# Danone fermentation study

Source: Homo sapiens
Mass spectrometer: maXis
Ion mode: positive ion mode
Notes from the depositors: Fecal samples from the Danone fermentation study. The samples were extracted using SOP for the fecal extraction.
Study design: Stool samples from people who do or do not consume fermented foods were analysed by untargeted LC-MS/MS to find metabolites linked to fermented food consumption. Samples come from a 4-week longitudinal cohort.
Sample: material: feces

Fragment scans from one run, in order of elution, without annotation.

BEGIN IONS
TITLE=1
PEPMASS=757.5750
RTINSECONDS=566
87.0446 336
101.0959 300
117.0903 329
157.1227 384
175.1325 358
325.2168 292
389.2528 377
447.2989 395
737.4981 323
757.5848 999
END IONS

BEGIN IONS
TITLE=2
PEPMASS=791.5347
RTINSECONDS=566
81.0313 116
99.0816 115
157.1210 195
206.1360 101
768.5332 102
787.5581 172
788.5745 178
789.0563 496
789.5530 366
791.5361 999
END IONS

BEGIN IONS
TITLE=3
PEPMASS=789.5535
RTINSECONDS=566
157.1190 350
445.2400 339
785.5492 969
785.6039 332
786.0140 421
786.5213 805
786.5698 853
787.0526 429
787.5649 656
789.5515 999
END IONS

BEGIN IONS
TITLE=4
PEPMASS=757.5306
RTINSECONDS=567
175.1316 999
247.8302 621
389.2535 893
409.2634 633
438.2907 788
447.2904 664
467.3138 611
496.3300 859
505.3352 714
737.5054 705
END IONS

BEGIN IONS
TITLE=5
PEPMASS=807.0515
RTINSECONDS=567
87.0423 86
117.0933 126
157.1211 88
389.2540 97
803.5989 165
804.0729 249
804.5051 91
804.5952 284
805.5145 211
807.0538 999
END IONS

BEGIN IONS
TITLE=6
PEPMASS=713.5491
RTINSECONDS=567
200.1355 77
214.1400 98
233.1754 78
366.1350 77
399.2046 82
401.2211 80
513.3766 78
710.6011 80
711.5391 171
713.5494 999
END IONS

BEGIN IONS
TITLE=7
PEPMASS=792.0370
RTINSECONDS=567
81.0321 173
99.0801 168
157.1209 361
215.1600 168
227.1995 158
788.5665 181
789.0509 667
789.5581 558
790.0526 293
792.0369 999
END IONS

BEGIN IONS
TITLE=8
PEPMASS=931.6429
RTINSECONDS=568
101.0689 58
117.0925 107
589.4544 75
927.6045 63
927.6687 86
928.1651 59
928.6592 100
929.1559 140
929.6584 246
931.6464 999
END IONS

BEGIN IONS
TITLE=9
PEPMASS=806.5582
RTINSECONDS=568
87.0427 177
157.1232 119
206.1422 84
264.1844 85
802.6025 214
803.5641 214
803.6128 95
804.0924 140
804.5717 316
806.5543 999
END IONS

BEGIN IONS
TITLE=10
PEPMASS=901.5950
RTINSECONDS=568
87.0428 170
563.3694 97
679.4614 89
737.5017 87
795.5477 70
878.5967 104
879.0971 77
899.1185 250
899.6257 350
901.6004 999
END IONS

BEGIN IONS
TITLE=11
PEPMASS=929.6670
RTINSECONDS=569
505.3312 195
563.3707 298
589.4451 176
737.5010 226
853.5714 218
925.6627 179
926.6566 239
927.1906 260
927.6586 179
929.6707 999
END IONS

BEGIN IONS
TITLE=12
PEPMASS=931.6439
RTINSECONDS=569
117.0917 34
505.3368 29
737.5028 22
795.5486 22
927.6807 38
928.1562 40
928.6461 82
929.1678 183
929.6684 338
931.6442 999
END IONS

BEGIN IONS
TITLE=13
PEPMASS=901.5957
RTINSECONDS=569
87.0434 165
117.0896 74
447.2999 46
878.5997 156
879.0940 56
897.6606 72
898.6871 47
899.1196 269
899.6267 319
901.6010 999
END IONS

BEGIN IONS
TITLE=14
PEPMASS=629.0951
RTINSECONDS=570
117.0915 53
175.1328 65
215.1436 67
317.1798 53
438.2926 67
447.2929 47
505.3334 52
627.4526 75
627.4943 62
629.0942 999
END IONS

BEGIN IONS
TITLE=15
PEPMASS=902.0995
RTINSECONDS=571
87.0438 122
203.1263 25
229.1413 29
878.6013 69
879.0991 63
879.5953 29
899.1193 310
899.6221 287
900.1358 189
902.1006 999
END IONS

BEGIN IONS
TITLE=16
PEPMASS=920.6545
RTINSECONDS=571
117.0899 999
175.1325 736
215.1448 623
233.1728 425
273.1845 451
677.9759 537
789.9859 624
916.6209 829
917.1194 657
917.6348 629
END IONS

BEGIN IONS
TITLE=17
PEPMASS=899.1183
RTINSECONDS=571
87.0429 636
203.1300 121
841.5782 122
878.6031 296
879.0966 281
879.5826 196
880.1011 131
896.6443 197
897.1323 164
899.1226 999
END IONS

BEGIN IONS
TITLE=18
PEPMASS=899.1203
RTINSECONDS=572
87.0433 751
117.0891 239
841.5759 145
841.9220 153
878.5969 362
879.0981 307
879.5935 169
896.6409 163
897.1517 163
899.1248 999
END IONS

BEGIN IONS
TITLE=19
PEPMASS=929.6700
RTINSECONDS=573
117.0900 158
389.2491 128
447.2926 140
563.3779 151
621.4160 124
679.4651 184
737.5032 204
795.5455 121
927.6880 131
929.6675 999
END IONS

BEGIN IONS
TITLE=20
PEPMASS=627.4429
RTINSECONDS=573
81.0312 546
117.0891 778
186.1221 532
244.1675 913
247.8300 535
317.1714 956
325.2204 592
389.2506 685
467.3145 567
625.4955 999
END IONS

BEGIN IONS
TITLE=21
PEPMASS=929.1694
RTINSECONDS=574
117.0906 140
389.2520 139
447.2929 151
505.3337 222
563.3802 249
621.4144 242
679.4562 274
737.5036 259
795.5421 287
929.1710 999
END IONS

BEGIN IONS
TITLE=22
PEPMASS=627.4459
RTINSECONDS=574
81.0310 605
117.0921 551
244.1689 337
247.8263 352
317.1702 999
389.2529 361
447.2939 419
467.3027 325
563.3724 361
625.4992 761
END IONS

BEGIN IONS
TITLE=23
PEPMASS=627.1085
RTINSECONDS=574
81.0309 649
99.0805 511
117.0899 860
215.1433 552
244.1652 569
247.8297 600
267.1769 687
317.1745 787
505.3376 514
625.5033 999
END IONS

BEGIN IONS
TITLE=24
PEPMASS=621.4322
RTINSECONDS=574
117.0890 709
186.1253 674
215.1479 646
247.8286 916
267.1783 788
389.2464 579
438.2869 618
447.2894 553
619.3647 999
619.5243 827
END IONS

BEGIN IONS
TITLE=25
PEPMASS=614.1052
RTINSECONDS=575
81.0322 392
87.0437 594
99.0787 387
108.0857 975
117.0905 999
137.1057 560
175.1323 571
233.1769 470
611.3890 615
611.8887 579
END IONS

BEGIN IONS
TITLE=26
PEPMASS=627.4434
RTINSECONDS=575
99.0804 446
215.1434 500
233.1761 437
247.8296 477
317.1699 821
325.2251 446
563.3747 477
621.4243 603
625.5043 999
627.4481 470
END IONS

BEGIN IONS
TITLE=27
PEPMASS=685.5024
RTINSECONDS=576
401.2302 999
402.2321 301
403.2386 126
625.3842 151
628.7709 106
629.0981 122
647.3651 114
667.6106 135
683.4829 91
685.5019 917
END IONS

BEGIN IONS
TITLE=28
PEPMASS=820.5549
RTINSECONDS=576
99.0802 94
117.0928 87
764.1977 96
764.5318 170
798.0530 99
817.5851 76
817.6266 75
818.0841 252
818.5731 356
820.5601 999
END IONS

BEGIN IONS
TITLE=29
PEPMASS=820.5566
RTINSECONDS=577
99.0802 146
157.1192 117
764.1913 102
764.5336 142
797.5516 112
816.5656 144
817.5776 173
818.0778 298
818.5797 415
820.5565 999
END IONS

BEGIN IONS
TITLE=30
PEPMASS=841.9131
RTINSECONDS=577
117.0948 104
325.2182 80
467.3065 96
783.5178 79
783.8775 108
838.6237 84
839.5764 118
839.9142 167
840.2681 190
841.9144 999
END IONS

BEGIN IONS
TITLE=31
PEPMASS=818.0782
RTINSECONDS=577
157.1222 355
764.5385 251
764.8638 225
797.5479 254
814.5455 490
815.0397 559
815.5606 999
816.0574 611
816.5770 505
818.0765 624
END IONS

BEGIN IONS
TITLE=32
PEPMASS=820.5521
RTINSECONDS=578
157.1217 105
764.5347 166
764.8668 206
797.5439 147
798.0551 111
817.5660 107
817.6201 96
818.0760 223
818.5768 394
820.5529 999
END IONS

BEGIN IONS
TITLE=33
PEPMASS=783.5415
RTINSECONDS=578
87.0436 429
200.1185 284
499.2651 232
501.2796 232
779.5215 257
779.8985 229
780.5609 236
781.1928 281
781.5416 999
781.8745 631
END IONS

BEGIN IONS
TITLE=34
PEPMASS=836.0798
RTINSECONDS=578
99.0798 180
117.0916 139
157.1171 128
175.1398 164
186.1226 123
233.1767 179
247.8292 150
337.1160 127
833.5895 230
836.0733 999
END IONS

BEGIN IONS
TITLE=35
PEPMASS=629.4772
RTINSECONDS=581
81.0327 59
247.8297 52
317.1718 999
318.1737 116
345.2002 63
563.3700 51
621.4229 48
626.5005 103
627.5025 51
629.4776 619
END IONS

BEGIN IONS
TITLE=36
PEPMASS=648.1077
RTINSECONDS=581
117.0903 84
186.1196 77
215.1473 85
337.1040 932
338.1064 161
361.2396 124
389.2487 68
645.5044 162
646.4276 105
648.1091 999
END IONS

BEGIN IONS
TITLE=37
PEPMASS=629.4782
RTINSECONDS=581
87.0434 114
99.0792 70
117.0904 88
247.8320 78
267.1778 100
317.1732 700
318.1746 101
626.4966 107
627.4995 69
629.4747 999
END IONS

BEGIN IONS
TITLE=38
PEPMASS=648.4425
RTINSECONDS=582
117.0893 54
186.1212 65
267.1779 67
337.1036 999
338.1049 77
361.2374 55
645.4906 113
646.4327 60
646.5135 68
648.4427 973
END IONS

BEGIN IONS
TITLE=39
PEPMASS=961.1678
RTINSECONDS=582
564.3751 26
957.3334 26
957.6811 62
958.0099 43
958.1956 134
958.3195 36
958.6948 127
959.2021 86
959.6631 262
961.1675 999
END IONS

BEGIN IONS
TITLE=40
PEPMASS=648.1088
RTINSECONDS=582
81.0308 62
117.0913 81
175.1323 60
186.1261 51
337.1054 620
338.1100 66
645.5096 53
646.4510 48
646.5034 56
648.1074 999
END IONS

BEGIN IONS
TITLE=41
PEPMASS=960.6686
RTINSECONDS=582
679.4618 36
795.5435 38
853.5967 25
956.7040 26
957.1757 37
957.6719 66
957.9903 36
958.1880 143
958.6876 140
960.6671 999
END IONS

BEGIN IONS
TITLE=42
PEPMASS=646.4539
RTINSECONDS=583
81.0305 157
99.0813 194
117.0918 231
273.1901 165
337.1025 999
563.3752 161
643.4502 218
643.4850 184
644.4851 160
646.4528 316
END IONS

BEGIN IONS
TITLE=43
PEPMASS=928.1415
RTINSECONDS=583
87.0438 545
679.4592 90
907.6178 364
908.1151 318
908.6127 185
924.6299 84
925.6234 79
925.6746 166
926.1660 175
928.1345 999
END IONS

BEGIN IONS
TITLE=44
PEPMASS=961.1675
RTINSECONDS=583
621.4165 27
737.4945 32
795.5502 30
957.1750 43
957.6678 27
958.1928 171
958.6921 208
959.1961 105
959.6537 190
961.1701 999
END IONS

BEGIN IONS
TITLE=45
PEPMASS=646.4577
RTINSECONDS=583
99.0794 194
117.0893 547
186.1224 192
244.1648 216
267.1797 234
305.8730 229
337.1029 999
361.2354 214
447.2897 328
608.4233 273
END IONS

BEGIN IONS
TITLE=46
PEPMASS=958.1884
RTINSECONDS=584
389.2513 141
563.3779 219
621.4164 299
679.4618 229
737.5057 184
795.5598 190
853.5794 145
911.6281 165
955.7054 186
958.1884 999
END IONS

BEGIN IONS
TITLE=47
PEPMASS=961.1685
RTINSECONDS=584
505.3348 17
679.4646 23
737.5020 21
795.5407 20
957.6834 48
958.1868 179
958.6918 190
959.1907 111
959.6589 194
961.1693 999
END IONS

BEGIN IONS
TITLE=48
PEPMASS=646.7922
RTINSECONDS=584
99.0796 170
117.0910 337
175.1354 212
186.1251 199
267.1757 173
305.8708 160
325.2195 187
337.1052 999
371.2364 195
621.4189 234
END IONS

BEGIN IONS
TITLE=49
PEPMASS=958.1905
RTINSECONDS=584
117.0895 226
175.1330 144
389.2514 196
563.3854 215
679.4561 339
737.5083 155
738.5037 201
795.5399 149
853.5856 191
958.1896 999
END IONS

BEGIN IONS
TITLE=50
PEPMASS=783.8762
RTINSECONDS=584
87.0444 148
117.0908 54
267.1765 56
583.3875 63
679.4510 59
781.2059 94
781.5425 93
781.8838 197
782.2273 168
783.8734 999
END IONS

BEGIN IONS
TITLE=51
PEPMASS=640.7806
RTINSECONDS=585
81.0306 797
115.0751 407
117.0894 999
175.1334 441
186.1243 483
233.1736 568
325.1985 454
337.1013 392
638.1013 547
638.4330 771
END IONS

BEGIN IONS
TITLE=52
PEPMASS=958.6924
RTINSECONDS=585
117.0897 278
389.2467 170
505.3330 175
621.4222 208
679.4617 218
737.4980 279
795.5458 160
853.5898 182
957.1848 155
958.6895 999
END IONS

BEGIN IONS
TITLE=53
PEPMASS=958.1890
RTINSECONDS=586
99.0802 88
505.3319 93
563.3743 95
621.4218 113
679.4631 114
737.4997 125
795.5453 137
911.6345 106
955.7102 93
958.1892 999
END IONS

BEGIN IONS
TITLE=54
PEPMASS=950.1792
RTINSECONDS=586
117.0905 788
175.1312 678
233.1745 409
244.1654 532
273.1874 527
302.2074 481
737.5044 383
945.6476 551
946.1415 999
946.6465 903
END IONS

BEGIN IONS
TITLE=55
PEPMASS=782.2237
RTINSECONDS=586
87.0430 416
117.0911 205
247.8312 237
438.2977 213
467.3128 267
501.2789 225
737.5013 310
779.5291 340
780.5649 265
782.2202 999
END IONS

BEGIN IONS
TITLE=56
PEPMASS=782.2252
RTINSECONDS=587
87.0440 970
99.0797 673
115.0744 450
117.0903 618
554.8669 468
679.4547 476
779.5593 597
779.6434 465
780.5708 575
782.2217 999
END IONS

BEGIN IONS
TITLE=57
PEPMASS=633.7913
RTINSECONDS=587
87.0453 330
108.0852 369
115.0739 319
117.0891 548
175.1355 309
186.1198 362
319.1891 999
389.2525 250
447.2876 403
631.4871 816
END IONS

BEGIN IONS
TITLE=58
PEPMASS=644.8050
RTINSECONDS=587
81.0310 461
117.0909 786
175.1292 407
247.8284 999
267.1765 453
286.8557 397
389.2522 653
409.2664 426
438.2872 719
447.2925 655
END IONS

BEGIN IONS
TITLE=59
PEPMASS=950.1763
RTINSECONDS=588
117.0900 896
175.1337 689
233.1743 565
244.1646 594
273.1860 863
302.2097 792
505.3409 433
621.4147 410
946.1458 999
946.6479 890
END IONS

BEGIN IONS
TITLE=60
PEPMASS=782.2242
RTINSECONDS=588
233.1739 400
409.2684 455
447.2937 353
467.3051 317
496.3309 570
679.4562 476
779.5182 623
779.5613 493
780.5195 379
782.2214 999
END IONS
